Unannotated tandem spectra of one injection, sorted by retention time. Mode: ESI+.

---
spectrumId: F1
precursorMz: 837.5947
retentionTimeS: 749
mass: [146.9838,184.0732,226.9540,268.9438,306.0019,416.9464,603.5418,652.5648,652.6030,656.6110,663.4032,775.5051,776.5931,834.6014,835.1294,835.5818,835.6527,837.5896]
i: [18.9,46.4,8.9,7.8,8.6,7.4,7.6,7.4,13.7,8.9,7.8,7.6,7.9,11.0,7.9,9.3,15.7,100.0]

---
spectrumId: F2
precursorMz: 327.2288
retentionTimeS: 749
mass: [140.1172,149.1320,183.1111,205.1926,214.1865,248.2604,266.2559,267.2559,284.2809,284.3077,285.2918,286.3101,301.0403,306.8589,310.1518,313.1698,325.3307,327.2274]
i: [11.8,8.9,11.8,14.2,8.5,10.6,21.5,8.0,7.2,11.8,23.7,8.2,10.4,10.9,16.4,10.6,14.0,100.0]

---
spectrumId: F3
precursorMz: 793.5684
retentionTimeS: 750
mass: [135.0055,184.0732,185.0797,197.1845,268.9341,314.8521,367.2766,370.7480,370.7824,375.3105,423.2282,451.3285,488.9410,658.1392,790.5854,791.3494,791.6666,793.5585]
i: [4.0,6.9,5.0,4.5,4.2,4.6,4.8,5.3,3.8,4.0,5.3,4.0,4.3,3.7,5.5,4.0,3.7,100.0]

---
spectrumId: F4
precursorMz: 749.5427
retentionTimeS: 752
mass: [96.0916,97.0597,107.9653,120.9643,146.9815,167.1778,184.0751,254.8829,266.2714,268.2296,280.1420,327.2210,468.3302,494.5797,692.4144,717.5825,746.5891,749.5363]
i: [6.0,6.6,5.6,6.2,6.2,5.7,27.0,5.3,5.4,6.0,7.6,6.0,6.8,9.1,5.8,5.4,8.6,100.0]

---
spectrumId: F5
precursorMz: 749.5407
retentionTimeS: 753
mass: [135.0002,137.1343,164.0132,184.0740,193.9921,216.9228,286.8471,400.8020,508.3387,530.4991,542.9478,611.5337,630.5704,666.3337,709.5396,746.6273,747.5995,749.5388]
i: [5.5,5.2,6.2,8.5,5.6,4.4,5.9,4.8,4.6,4.4,6.2,5.4,5.4,4.5,5.3,5.5,5.8,100.0]

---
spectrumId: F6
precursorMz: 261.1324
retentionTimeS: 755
mass: [131.0039,149.0179,217.1454,218.1486,222.1897,225.8911,245.1534,247.1174,259.2802,261.1308]
i: [5.9,6.9,15.3,7.3,5.2,4.2,4.2,2.9,3.5,100.0]

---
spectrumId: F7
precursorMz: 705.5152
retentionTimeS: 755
mass: [97.1029,139.1484,184.0713,199.1457,226.9452,262.9270,266.2874,308.2922,395.2039,467.5382,527.3595,561.5030,562.4709,562.5212,563.5400,564.5397,703.5702,705.5099]
i: [4.4,4.1,25.9,4.4,4.9,4.1,6.5,4.4,4.2,4.0,4.3,4.8,4.0,5.7,26.8,6.1,10.8,100.0]

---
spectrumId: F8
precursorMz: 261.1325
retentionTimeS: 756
mass: [96.9950,98.9769,130.9982,160.9909,163.1521,167.0184,194.8690,208.1383,211.0121,217.1473,217.2177,222.1748,226.1543,229.1360,244.2070,245.1159,259.1107,261.1299]
i: [6.2,2.7,3.7,3.8,6.5,3.2,6.5,10.4,4.1,10.8,6.1,5.1,4.5,3.2,3.2,2.7,4.6,100.0]

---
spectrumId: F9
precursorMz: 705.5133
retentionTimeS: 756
mass: [106.0364,124.9977,135.0036,184.0738,340.2883,354.6594,390.8755,430.9316,433.8575,561.5236,562.5334,563.5416,564.5433,567.9709,701.5620,702.5605,703.5717,705.5118]
i: [12.9,9.6,9.6,100.0,9.6,10.4,10.6,12.3,10.6,21.7,21.5,72.7,21.7,13.3,10.4,10.6,19.8,93.7]

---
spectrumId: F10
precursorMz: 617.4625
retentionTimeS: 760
mass: [195.9790,215.1430,248.9853,252.1482,254.9432,281.1588,314.1638,316.1423,351.9509,413.9750,455.9816,477.9816,480.4147,486.2295,536.8528,599.3638,615.3901,617.4564]
i: [8.5,6.8,6.7,8.3,6.3,6.5,8.8,7.1,12.1,10.9,10.1,6.6,6.6,6.5,6.5,7.6,6.7,100.0]

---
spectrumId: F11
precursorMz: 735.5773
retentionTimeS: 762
mass: [96.0446,120.9679,145.0457,162.0759,184.0737,185.0743,260.0541,355.0792,556.4992,591.5694,597.7328,599.8805,670.6146,731.5875,731.6346,732.6108,733.5934,735.5696]
i: [7.3,7.3,7.5,54.2,100.0,11.6,12.3,7.3,9.3,18.7,7.3,7.2,7.2,9.0,7.2,7.2,9.1,8.7]

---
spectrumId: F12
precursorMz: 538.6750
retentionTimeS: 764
mass: [135.0078,146.0903,200.9484,226.9571,253.1827,253.2556,282.2763,300.3162,334.8947,336.9308,400.9773,404.9139,478.3320,491.1439,520.5760,535.3969,536.5767,538.6740]
i: [15.5,19.8,16.0,14.2,11.7,11.7,38.3,14.9,14.2,15.8,11.7,18.7,12.2,13.1,11.5,14.2,32.9,100.0]

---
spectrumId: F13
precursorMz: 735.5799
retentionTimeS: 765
mass: [120.9650,144.0623,162.0751,184.0719,185.0759,186.0720,260.0522,314.2768,397.2320,556.4944,572.8801,590.5532,591.5693,592.5660,593.5801,667.4540,731.6207,735.5780]
i: [8.0,8.7,16.7,100.0,7.9,12.4,9.7,7.7,9.1,7.7,8.9,11.7,18.7,10.0,11.9,8.6,10.1,25.7]

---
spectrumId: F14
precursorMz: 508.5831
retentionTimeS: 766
mass: [176.0677,226.9480,255.2834,258.1532,270.3118,285.3355,298.3152,353.1803,363.7646,373.1660,438.9085,461.3360,467.3442,473.3957,503.4816,506.5676,506.8499,508.5796]
i: [12.1,12.7,9.3,10.1,7.3,13.2,8.9,8.9,9.5,9.3,8.4,9.3,8.8,10.2,7.4,10.6,11.7,100.0]

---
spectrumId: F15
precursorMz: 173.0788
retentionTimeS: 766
mass: [112.9537,125.1337,126.9545,134.0936,135.1003,154.9552,171.0990,173.0760]
i: [8.3,12.3,9.4,9.1,14.5,11.9,9.6,100.0]

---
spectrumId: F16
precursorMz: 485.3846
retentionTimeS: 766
mass: [129.9864,167.1392,185.0959,226.9450,256.0535,280.9085,331.1900,345.2624,403.0242,443.2764,445.2899,445.3434,450.7704,453.6695,481.5582,482.5353,483.5211,485.3790]
i: [11.3,10.9,8.8,7.7,8.2,7.7,8.2,9.1,9.9,6.5,6.0,7.3,6.0,6.4,7.0,15.3,6.9,100.0]

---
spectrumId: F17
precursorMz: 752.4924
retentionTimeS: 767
mass: [146.9818,164.0090,184.0717,226.9537,322.2903,429.0085,443.2766,573.5022,589.5547,591.5695,611.5348,709.4989,710.5161,743.6067,748.4174,750.5176,750.6093,752.4885]
i: [23.5,22.9,30.2,11.8,12.0,12.9,12.5,13.5,14.9,18.4,24.7,21.2,14.1,12.0,12.0,29.6,13.9,100.0]

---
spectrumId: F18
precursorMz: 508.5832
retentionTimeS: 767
mass: [101.0568,146.9720,158.9620,170.9377,205.0416,210.9658,226.9511,270.3165,270.9759,288.0854,303.9376,336.9483,343.6558,423.3183,438.8920,506.3488,506.5006,508.5793]
i: [7.7,5.0,5.6,6.6,7.2,6.6,5.2,7.8,7.3,6.1,7.3,9.1,5.3,5.0,5.8,5.4,7.3,100.0]

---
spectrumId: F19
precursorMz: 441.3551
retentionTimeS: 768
mass: [121.0949,135.0055,151.0705,251.1475,257.2683,311.9209,341.2288,385.2613,397.2360,401.3400,421.3066,422.2830,422.3484,438.5129,439.3257,439.3579,439.5013,441.3521]
i: [5.7,5.3,5.6,6.8,5.5,6.4,5.3,5.5,6.3,5.4,6.3,5.0,5.5,5.4,7.2,6.9,12.0,100.0]

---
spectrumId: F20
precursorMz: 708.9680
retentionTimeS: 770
mass: [124.9984,184.0741,185.0746,186.0812,187.0786,341.2545,363.2563,365.1401,411.9711,423.1300,543.7783,564.5411,571.4662,574.8777,646.4133,705.5769,706.5687,708.9628]
i: [8.8,42.7,17.3,13.3,8.8,8.5,8.3,8.0,9.3,9.6,11.3,13.9,8.0,8.0,8.2,15.2,10.8,100.0]

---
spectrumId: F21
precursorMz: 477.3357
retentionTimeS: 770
mass: [135.0020,172.1132,188.0727,216.9215,257.1853,265.9594,269.2214,271.2466,285.9276,317.1872,343.0252,415.2942,437.2883,439.3174,459.3293,475.3243,475.3941,477.3411]
i: [17.5,12.6,13.5,13.8,15.6,13.8,16.9,18.1,20.3,13.2,18.1,13.5,19.3,12.9,17.8,43.9,20.9,100.0]

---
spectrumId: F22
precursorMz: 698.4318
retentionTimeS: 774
mass: [158.9686,165.1682,184.0758,226.9534,363.9240,368.2001,552.8759,561.5357,659.5303,664.3640,664.4423,664.9418,665.4436,665.9587,666.4708,694.6962,694.9480,696.4987]
i: [5.9,6.4,20.4,5.7,5.6,7.0,6.1,18.8,5.7,7.7,81.9,100.0,24.8,10.2,6.6,5.7,6.9,6.7]

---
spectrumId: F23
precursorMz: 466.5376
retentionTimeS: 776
mass: [121.1005,123.1260,135.0069,139.0067,167.0461,175.0416,219.2141,222.9129,223.0704,239.1674,257.1606,270.9756,297.2760,329.2536,330.9749,384.0347,451.3284,464.3658]
i: [47.9,59.4,70.8,67.7,43.8,54.2,56.2,47.9,66.7,42.7,40.6,40.6,51.1,51.1,57.3,67.7,47.9,100.0]

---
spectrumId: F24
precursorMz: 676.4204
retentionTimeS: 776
mass: [126.0606,179.1467,200.9584,227.0296,267.1820,270.9803,286.8651,336.9322,455.8851,472.9111,534.5095,541.8459,642.4423,642.9412,643.4455,643.5401,643.9529,673.6456]
i: [7.7,9.0,11.9,7.9,10.1,7.4,8.7,7.0,7.8,7.0,7.7,7.9,100.0,96.7,28.3,7.2,22.2,9.0]

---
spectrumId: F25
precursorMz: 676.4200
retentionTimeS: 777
mass: [200.9575,307.1932,331.2333,336.9396,495.4783,540.3481,540.9001,642.4428,642.8693,642.9445,643.4417,643.9792,644.4479,653.4306,672.9719,673.6490,674.4917,676.4225]
i: [6.3,4.8,5.0,5.6,4.9,4.9,4.9,100.0,7.5,59.6,32.0,5.1,5.5,6.2,5.8,4.8,6.3,8.0]

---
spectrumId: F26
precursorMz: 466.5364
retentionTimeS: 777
mass: [135.1231,158.9671,160.1285,195.0531,199.0874,219.1413,227.9669,260.9640,298.2629,307.1269,357.2127,389.7516,397.1455,405.2417,426.8320,448.2996,464.2795,464.3571]
i: [46.9,46.9,31.7,38.6,33.1,46.9,33.1,44.1,34.5,35.8,32.4,51.7,33.1,35.8,35.2,35.2,35.8,100.0]

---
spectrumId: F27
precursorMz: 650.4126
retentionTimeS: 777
mass: [211.0621,252.2757,264.2759,270.9799,274.0090,281.2713,358.2931,363.2413,508.5120,509.4998,582.9072,620.4279,620.9358,631.6393,632.6428,632.8287,633.6590,647.4891]
i: [15.1,29.5,47.6,12.1,14.1,14.4,13.7,12.5,12.8,13.5,12.5,100.0,43.4,20.2,18.8,14.8,22.7,12.8]

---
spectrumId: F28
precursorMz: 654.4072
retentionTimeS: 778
mass: [371.1824,464.9017,620.4195,620.9210,621.4207,621.9220]
i: [4.0,4.4,100.0,85.8,38.8,11.4]

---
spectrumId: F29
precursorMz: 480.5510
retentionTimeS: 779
mass: [111.1204,216.9249,228.2633,242.2920,260.9560,263.1371,271.3228,313.9178,367.1940,368.8090,439.3276,458.7216,477.3558,477.4989,478.2516,478.3438,478.4561,480.5556]
i: [5.5,7.1,4.7,6.0,4.9,8.0,7.7,7.4,6.8,6.0,5.0,6.5,4.9,5.1,7.7,19.7,4.9,100.0]

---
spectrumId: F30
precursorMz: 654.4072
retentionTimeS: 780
mass: [135.0008,233.2270,266.2773,282.1306,339.2059,516.9336,564.4462,598.3817,598.4094,599.4367,620.4089,620.5671,620.9094,621.4023,621.9128,631.3921,634.6323,650.9016]
i: [12.0,11.8,12.4,14.1,14.1,13.3,15.7,12.5,13.1,12.5,100.0,15.3,78.5,37.6,23.5,12.4,16.5,13.9]

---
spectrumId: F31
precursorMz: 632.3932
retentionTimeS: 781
mass: [200.9582,271.2167,271.2430,292.2889,323.2947,345.1327,347.1841,430.9187,493.4206,494.4217,576.3742,585.9670,598.3963,598.8973,599.4026,599.9077,629.3850,630.4020]
i: [4.3,4.6,6.7,5.6,4.3,5.4,5.2,4.6,28.8,5.1,8.0,5.5,100.0,76.6,39.2,9.3,5.6,5.8]

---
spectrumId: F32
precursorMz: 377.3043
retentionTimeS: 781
mass: [107.9648,158.9693,177.0487,206.9180,226.9508,237.1579,239.9271,243.9361,317.2861,374.2814,375.1251,375.1867,375.2137,375.2407,375.2870,377.3023]
i: [12.4,6.6,11.5,11.1,8.0,11.8,11.3,8.9,7.0,5.2,6.8,8.2,13.2,4.9,9.5,100.0]

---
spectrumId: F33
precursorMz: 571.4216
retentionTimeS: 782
mass: [177.1705,184.8927,221.1450,232.1400,265.2001,283.2012,336.9200,369.8858,376.9428,380.2809,413.2238,421.2443,439.2527,529.6371,565.3873,568.5722,569.4556,571.4187]
i: [12.5,11.5,14.2,15.1,12.3,11.3,19.0,10.9,10.9,11.1,12.5,10.7,15.9,10.7,11.1,11.3,19.7,100.0]

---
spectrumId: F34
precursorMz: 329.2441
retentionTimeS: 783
mass: [111.1084,137.1267,149.1248,157.1006,215.1839,217.1092,250.2589,271.2400,286.2804,287.2787,289.1557,289.2554,293.1201,303.2822,305.2992,307.2636,327.2294,329.2446]
i: [5.0,7.0,7.3,4.8,5.5,7.0,6.7,7.6,11.7,6.8,7.8,6.6,6.7,7.4,7.0,7.5,15.3,100.0]

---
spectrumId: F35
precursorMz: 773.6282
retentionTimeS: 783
mass: [109.0966,155.1014,173.0754,184.0730,239.2346,309.0209,336.2218,361.2525,434.3343,467.3669,489.3499,531.4026,572.8705,579.5392,617.5322,771.5887,771.6357,773.6238]
i: [9.0,7.3,8.8,44.1,7.7,7.9,10.8,7.7,9.9,14.1,10.6,8.4,8.3,25.9,8.3,9.5,9.2,100.0]

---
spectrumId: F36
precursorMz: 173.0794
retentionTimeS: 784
mass: [125.1250,132.0688,134.0977,135.1074,145.0771,173.0773]
i: [7.5,6.8,17.7,10.8,11.4,100.0]

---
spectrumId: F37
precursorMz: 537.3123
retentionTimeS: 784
mass: [136.0018,185.1287,225.1680,282.2816,283.2823,285.2956,329.2450,368.1701,368.2083,465.7802,495.3547,519.5192,533.8497,534.3593,534.8358,534.8747,535.4481,537.3086]
i: [6.1,6.5,7.2,11.9,5.8,5.7,6.1,7.5,7.6,5.3,5.9,5.3,12.6,5.6,5.8,7.0,5.5,100.0]

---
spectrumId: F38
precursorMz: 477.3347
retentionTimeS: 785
mass: [143.9956,283.1550,321.1983,321.9121,339.2102,360.0925,395.3269,414.3422,417.3007,419.4704,420.9146,429.3513,433.3211,436.9892,459.3191,474.4145,475.3260,477.3326]
i: [10.6,6.7,7.5,6.4,10.1,8.1,6.4,8.3,9.2,5.2,5.2,4.9,6.1,5.1,6.7,6.1,71.4,100.0]

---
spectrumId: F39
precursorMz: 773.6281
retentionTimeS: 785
mass: [146.9819,181.0784,184.0726,185.0736,226.9556,319.2247,329.2430,467.3815,509.2416,517.4106,579.5437,601.5073,602.5258,635.2397,708.4429,740.5513,771.4692,773.6219]
i: [10.8,12.4,64.9,20.5,11.0,11.0,15.0,18.2,13.8,21.2,13.6,11.2,11.9,14.7,11.0,11.3,14.5,100.0]

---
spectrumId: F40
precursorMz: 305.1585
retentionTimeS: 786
mass: [169.0798,220.1492,237.0696,277.1556,303.2616,305.1584]
i: [9.2,10.2,9.8,7.8,5.8,100.0]

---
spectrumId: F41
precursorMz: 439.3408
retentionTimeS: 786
mass: [158.9621,175.0422,184.0740,186.2188,199.1514,201.1279,226.1814,226.9513,228.2361,296.2532,305.9083,333.2617,397.3117,417.9879,421.3376,437.2928,437.3497,439.3385]
i: [14.2,13.5,19.7,15.8,18.1,19.7,31.0,27.7,19.0,26.4,17.1,18.7,14.8,20.3,17.1,14.8,14.5,100.0]

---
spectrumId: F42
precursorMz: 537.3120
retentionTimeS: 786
mass: [196.1046,240.1129,254.8927,276.8343,284.3057,336.9267,363.2566,404.9262,404.9648,504.5367,509.3717,510.3423,533.3584,533.8735,534.3459,534.8646,535.4802,535.5124]
i: [71.6,86.5,82.4,70.3,82.4,85.2,100.0,73.0,71.6,81.1,67.6,74.3,93.2,74.3,85.2,87.9,68.9,71.6]

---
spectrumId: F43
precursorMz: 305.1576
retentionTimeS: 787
mass: [143.0870,207.0585,260.1364,263.1043,305.1537]
i: [9.0,7.2,9.3,9.2,100.0]

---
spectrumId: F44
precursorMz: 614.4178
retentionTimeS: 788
mass: [109.1015,120.9726,150.1278,164.0072,173.0762,185.1365,187.1676,217.0974,251.2326,265.2458,266.8526,323.2449,345.1643,374.1855,510.8364,571.3752,572.3782,614.4127]
i: [13.6,12.3,11.3,14.2,11.1,13.8,10.7,11.7,10.5,15.4,11.9,10.7,12.8,11.5,13.4,28.7,12.1,100.0]

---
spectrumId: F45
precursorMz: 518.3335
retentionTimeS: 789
mass: [135.0009,143.0251,158.9645,288.2408,362.9225,385.8904,403.2840,445.3069,459.3207,461.3404,475.3286,475.9714,477.3445,478.3381,479.3510,488.3307,515.3997,518.3335]
i: [27.7,37.2,29.3,33.0,27.7,33.0,29.8,35.6,53.7,35.1,54.3,44.7,50.5,29.8,30.3,77.1,28.2,100.0]

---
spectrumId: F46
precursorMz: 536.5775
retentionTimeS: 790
mass: [129.9888,131.1669,147.1049,226.9452,228.2333,250.1079,262.9432,284.2942,305.2125,380.2776,466.9102,479.3383,530.6874,532.8628,533.3433,534.3748,534.4213,536.5777]
i: [12.9,12.4,14.0,21.7,10.4,11.5,13.5,23.5,17.1,13.7,11.1,11.5,13.5,11.5,14.0,14.2,11.5,100.0]

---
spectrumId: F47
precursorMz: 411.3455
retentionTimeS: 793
mass: [107.9695,171.0028,184.0712,197.1315,216.9157,218.0898,226.9511,227.2180,233.9663,275.1380,301.1406,343.2317,346.9843,363.2904,376.7849,394.3260,409.4061,411.3441]
i: [14.4,9.0,12.2,14.0,12.4,9.8,8.7,9.2,9.0,11.1,9.0,13.8,13.5,10.3,11.6,12.9,9.2,100.0]

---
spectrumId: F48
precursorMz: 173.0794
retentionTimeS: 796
mass: [116.0481,126.9638,135.1055,137.0715,157.0908,159.0950,160.0958,171.0964,173.0785]
i: [10.0,9.1,11.4,12.9,9.3,10.9,9.1,10.3,100.0]

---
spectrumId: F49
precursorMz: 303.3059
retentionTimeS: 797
mass: [91.0519,107.9611,205.0331,211.1538,216.9246,234.9293,259.9986,285.2114,300.6781,301.0751,301.1471,301.2201]
i: [60.5,69.0,74.7,80.3,36.6,70.4,59.1,59.1,78.9,83.1,73.2,100.0]

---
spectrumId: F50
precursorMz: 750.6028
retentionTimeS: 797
mass: [107.9695,134.9986,145.9990,181.0515,216.9345,221.1039,245.1783,286.9719,301.1433,362.3315,413.2652,414.2679,415.2688,436.2902,477.3403,611.5415,747.5593,748.5228]
i: [4.9,6.9,12.6,5.3,6.0,5.3,5.4,5.1,18.1,5.4,100.0,31.4,8.8,5.3,7.6,5.0,6.9,5.8]

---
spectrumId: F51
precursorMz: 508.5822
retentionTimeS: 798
mass: [134.0961,147.1170,154.0278,213.9452,259.1426,282.2749,312.2975,360.3304,365.2774,383.3500,431.2337,446.3243,466.3387,467.1384,477.3363,491.4268,500.7220,508.5803]
i: [4.4,4.0,4.6,3.8,4.5,5.3,4.1,4.3,4.4,5.0,3.9,4.6,4.3,3.9,4.2,4.4,5.2,100.0]

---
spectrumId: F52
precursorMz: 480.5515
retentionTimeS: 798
mass: [135.0079,186.9964,228.2694,243.9429,321.9977,396.2652,408.2918,413.2654,414.9824,425.2619,437.3326,445.2299,460.3380,477.3330,478.1802,478.3430,478.4052,480.5504]
i: [4.1,3.6,3.3,4.7,4.4,3.2,3.7,3.6,3.8,3.6,3.6,3.5,3.5,5.0,3.4,4.8,3.3,100.0]

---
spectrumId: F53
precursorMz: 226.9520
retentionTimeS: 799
mass: [90.9703,114.9551,143.9620,158.0901,159.0876,163.9641,166.1708,184.2037,185.1015,186.9827,199.1290,200.1075,210.8908,211.0990,211.1308,212.1212,212.7823,213.1715]
i: [64.0,93.7,96.8,87.5,78.1,71.9,92.2,81.2,84.4,56.2,82.8,87.5,100.0,68.8,84.4,70.3,92.2,89.1]

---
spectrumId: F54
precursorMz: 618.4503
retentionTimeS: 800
mass: [134.9999,269.2093,271.2239,287.9392,289.9448,330.9983,331.9592,350.2509,351.9575,475.9975,477.4280,477.9902,478.4326,494.0242,540.0134,558.0058,616.5665,618.4440]
i: [30.3,37.6,100.0,26.3,25.4,25.4,31.5,44.5,24.3,41.0,38.4,26.0,32.7,29.5,55.2,29.2,69.1,37.6]

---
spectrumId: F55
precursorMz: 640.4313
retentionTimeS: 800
mass: [97.0676,129.9820,135.0056,164.0035,232.9113,243.9398,281.1591,283.2629,297.1788,323.2953,325.2126,355.2859,597.4026,604.4034,604.9368,638.3976,638.6055,640.4275]
i: [14.8,12.6,13.8,14.5,15.7,16.9,17.6,24.8,13.8,13.6,23.8,12.9,21.7,14.1,14.1,12.9,34.3,100.0]

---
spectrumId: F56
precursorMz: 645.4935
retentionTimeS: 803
mass: [150.1280,173.0819,200.9540,218.9253,298.2432,299.2752,300.1986,358.2233,359.2180,382.9602,578.4672,612.4342,630.6130,642.4183,643.3711,643.4285,643.4822,645.4902]
i: [3.7,1.7,1.9,2.0,1.7,1.8,1.6,1.6,5.2,1.7,1.7,1.6,1.6,1.8,1.6,2.6,1.7,100.0]

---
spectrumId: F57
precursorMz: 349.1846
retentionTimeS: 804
mass: [134.9986,150.1230,151.1269,216.9187,307.1241,307.2114,309.2205,327.0563,333.1708,334.3015,344.7822,347.2292,347.3516,349.1843]
i: [13.2,10.6,8.0,16.6,8.6,11.6,7.0,6.2,6.0,9.6,7.4,8.4,8.6,100.0]

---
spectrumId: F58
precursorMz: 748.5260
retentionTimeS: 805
mass: [134.9998,137.1367,150.1278,164.0073,167.9794,184.0743,185.9926,200.9537,226.9481,327.2302,603.5662,604.5790,679.4931,686.4385,709.5126,746.5054,746.5950,748.5225]
i: [21.2,14.8,20.0,24.1,22.7,25.4,17.7,21.2,20.2,14.3,12.9,12.1,12.1,12.7,17.1,14.3,14.8,100.0]

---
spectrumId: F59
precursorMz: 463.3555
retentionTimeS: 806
mass: [158.9590,165.0898,237.0816,243.9427,260.9364,265.9626,271.9846,299.0720,321.2515,352.8963,393.2241,394.8755,419.3354,452.8181,460.3142,461.3396,461.4089,463.3519]
i: [12.4,10.9,15.1,10.1,15.4,10.6,11.6,16.7,11.9,13.1,13.9,11.1,10.4,20.2,14.1,30.1,12.9,100.0]

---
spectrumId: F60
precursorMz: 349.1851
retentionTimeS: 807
mass: [164.1348,226.9480,236.9222,264.2678,306.2353,313.2650,333.2868,347.1622,347.2994,349.1804]
i: [8.8,5.5,7.2,6.1,5.3,12.2,8.4,11.0,10.7,100.0]

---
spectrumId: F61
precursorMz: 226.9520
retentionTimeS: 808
mass: [98.9630,111.1168,116.9760,143.1584,145.9556,158.9620,163.8952,167.0646,184.1986,184.9822,211.1264,213.1451,224.1981,225.1408]
i: [75.0,60.9,62.5,89.1,93.8,51.5,70.3,87.5,65.6,42.2,54.7,46.9,92.2,100.0]

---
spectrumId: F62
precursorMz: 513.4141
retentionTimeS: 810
mass: [150.1254,201.1645,216.9275,226.9497,267.2073,270.9780,286.2206,320.8629,362.9151,379.9245,380.9571,444.3963,479.7396,510.6036,511.3924,511.5976,511.7188,513.4102]
i: [11.2,6.1,9.1,14.1,7.4,6.8,7.4,7.6,6.8,7.4,8.8,7.9,7.4,6.4,30.9,8.2,10.9,100.0]

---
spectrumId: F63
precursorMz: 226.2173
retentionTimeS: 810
mass: [111.1106,128.1085,137.9630,143.9478,158.9621,161.9671,169.9530,170.0776,182.9686,184.2090,184.9823,186.2024,224.1744,226.2145]
i: [6.3,9.7,8.5,7.6,7.6,7.5,11.8,8.4,7.0,8.5,6.7,4.3,5.4,100.0]

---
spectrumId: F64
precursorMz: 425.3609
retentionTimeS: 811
mass: [147.1170,177.1312,191.1807,193.1810,221.0419,226.9663,231.0502,244.1637,293.1886,325.2450,339.1589,353.6823,387.2683,390.7107,409.0281,423.3557,423.3843,425.3589]
i: [10.7,7.4,6.2,7.1,5.3,8.4,5.6,6.6,7.2,6.6,6.6,8.2,9.4,5.8,6.9,6.5,7.5,100.0]

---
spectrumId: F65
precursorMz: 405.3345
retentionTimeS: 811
mass: [132.9852,133.9878,135.0028,169.1032,184.0741,200.9530,248.0476,270.9814,292.3067,309.2557,345.3147,353.6860,367.3419,378.2624,389.4686,405.3358]
i: [6.6,8.1,14.1,8.2,20.2,6.9,5.5,4.1,8.6,5.0,12.7,13.6,7.3,8.6,7.8,100.0]

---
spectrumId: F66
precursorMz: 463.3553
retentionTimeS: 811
mass: [90.9742,107.0843,135.0033,177.0517,190.0377,190.9249,200.9559,226.9454,268.9638,277.2385,296.8531,312.2447,357.2280,390.0697,423.3311,460.3352,461.3381,463.3533]
i: [12.8,12.1,9.3,13.3,12.6,10.0,13.3,10.0,12.8,10.0,11.7,9.6,9.1,10.3,11.4,10.0,36.6,100.0]

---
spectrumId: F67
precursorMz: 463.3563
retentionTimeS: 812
mass: [184.0739,200.9469,223.0732,242.2888,257.2365,266.2679,317.0526,326.8943,357.1450,380.9687,393.0387,443.3144,445.2231,458.9158,460.3494,461.2893,461.3343,463.3546]
i: [10.7,6.6,12.5,6.6,8.2,7.7,8.6,9.2,7.2,7.6,8.1,6.7,8.6,7.4,8.4,8.6,41.8,100.0]

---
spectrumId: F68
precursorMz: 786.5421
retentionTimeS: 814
mass: [122.0958,124.0852,125.0041,146.9839,150.1276,184.0715,448.7777,495.2739,523.7997,552.3520,577.5168,604.5536,663.4549,699.4644,718.8614,782.5496,784.5770,786.5340]
i: [100.0,31.8,11.2,8.2,14.1,61.9,8.8,8.2,9.0,8.8,10.1,9.3,13.2,9.1,8.2,8.8,16.0,64.8]

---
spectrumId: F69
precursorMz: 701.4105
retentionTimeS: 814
mass: [108.0851,122.0999,155.0120,158.9616,184.0743,187.0938,226.9494,308.2958,362.9222,440.3134,563.5379,564.5419,565.5433,659.8344,698.4279,698.4647,699.5773,701.4097]
i: [9.9,8.9,9.1,8.1,27.3,8.0,7.7,11.7,23.7,9.1,100.0,18.1,7.8,7.8,8.0,9.1,13.2,68.3]

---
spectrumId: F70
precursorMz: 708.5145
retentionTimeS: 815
mass: [439.2009,440.2057,495.2642,496.2672,497.2637,551.3271,552.3317,563.5403,564.5423,565.5381,607.3867,608.3961,663.4470,664.4573,665.4543,705.5580,706.4195,708.5095]
i: [28.5,10.7,100.0,32.1,11.0,42.6,18.6,9.9,29.2,8.1,10.5,6.2,55.1,45.5,19.3,9.1,6.5,56.4]

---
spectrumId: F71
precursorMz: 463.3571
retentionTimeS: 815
mass: [173.1119,189.0482,200.9498,224.1324,226.9603,229.1810,243.9425,262.9525,346.2689,390.2066,419.2373,422.9673,442.9118,443.9427,451.8104,453.8135,461.3366,463.3527]
i: [4.4,4.0,3.6,3.8,4.2,4.7,3.6,3.4,3.8,3.3,3.9,3.6,4.4,4.3,9.1,4.6,9.1,100.0]

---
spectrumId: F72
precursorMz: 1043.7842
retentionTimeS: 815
mass: [216.9331,226.9509,289.2044,336.9481,368.8800,379.3233,379.9124,381.3336,382.3358,383.2822,383.3378,460.7803,685.4355,686.4475,837.6519,837.7019,904.8045,1023.6429]
i: [7.3,9.7,7.2,7.6,7.8,8.8,9.9,100.0,24.6,12.4,9.2,9.7,44.2,11.2,9.9,7.6,7.3,7.8]

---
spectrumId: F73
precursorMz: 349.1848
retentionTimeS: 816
mass: [170.9636,173.0962,282.9803,305.1669,306.2734,336.1850,346.9099,347.1752,349.1832]
i: [9.2,8.3,8.0,6.6,6.1,7.8,5.2,7.7,100.0]

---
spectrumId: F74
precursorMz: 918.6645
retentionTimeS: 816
mass: [144.0600,200.9500,257.1201,258.9214,259.0865,260.0993,261.1284,304.0174,341.0561,469.9295,495.3252,558.4813,687.4641,718.4145,850.6752,851.6698,852.6858,872.6261]
i: [13.9,17.1,17.3,16.7,28.3,13.0,45.7,13.9,13.6,13.9,14.9,14.3,18.2,13.0,100.0,37.2,18.4,15.4]

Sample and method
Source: Veillonella sp. 6127
Instrument: maXis
Preparation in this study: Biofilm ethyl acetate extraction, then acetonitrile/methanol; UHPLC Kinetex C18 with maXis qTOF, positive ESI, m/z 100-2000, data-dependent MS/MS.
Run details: material: biofilm extract
Study: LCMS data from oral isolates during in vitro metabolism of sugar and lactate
